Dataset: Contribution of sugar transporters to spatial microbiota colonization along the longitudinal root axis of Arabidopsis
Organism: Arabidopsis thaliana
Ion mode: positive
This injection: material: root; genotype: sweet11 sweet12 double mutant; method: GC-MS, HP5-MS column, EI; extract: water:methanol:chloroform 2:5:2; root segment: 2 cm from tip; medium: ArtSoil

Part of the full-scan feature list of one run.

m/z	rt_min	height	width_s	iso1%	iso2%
133.0	13.26	2.3e4	2	-	-
191.1	13.26	2.1e4	2	17	10
277.1	13.26	2.0e4	2	29	18
117.1	13.43	2.4e4	2	15	10
243.1	13.51	2.1e4	2	-	-
171.1	13.51	2.0e4	2	22	-
333.1	13.52	2.6e4	2	37	18
292.1	13.52	2.2e4	2	-	-
103.0	13.52	2.0e4	3	14	-
217.1	13.52	4.6e4	2	-	-
205.1	13.52	3.9e4	2	19	24
299.1	13.53	5.1e4	1	25	-
357.1	13.53	4.7e4	1	25	16
156.1	13.56	4.3e5	2	16	5
73.1	13.56	2.1e5	2	-	-
155.1	13.56	2.1e5	2	-	-
245.1	13.56	1.4e5	2	24	10
203.1	13.56	5.6e4	2	-	-
131.0	13.56	3.7e4	3	-	-
347.2	13.56	3.7e4	2	31	15
128.1	13.56	3.6e4	2	-	-
74.1	13.56	2.8e4	3	-	-
229.1	13.56	2.6e4	2	-	-
126.0	13.56	2.4e4	2	-	-
145.1	13.56	2.2e4	2	-	-
227.1	13.56	2.2e4	2	-	-
100.0	13.56	1.9e4	2	-	-
133.0	13.56	2.1e4	4	-	-
218.1	13.57	5.7e4	2	-	-
219.1	13.57	2.4e4	2	19	-
232.1	13.57	2.4e4	2	28	11
217.1	13.58	2.1e5	1	-	-
120.0	13.82	3.2e4	2	-	-
77.1	13.82	4.0e4	2	-	-
121.0	13.82	3.6e4	2	10	2
214.1	13.83	4.8e4	2	18	-
392.2	13.85	2.0e4	4	29	15
73.1	13.89	1.6e5	3	10	-
281.0	13.89	5.6e4	2	28	18
267.0	13.89	1.9e4	2	26	20
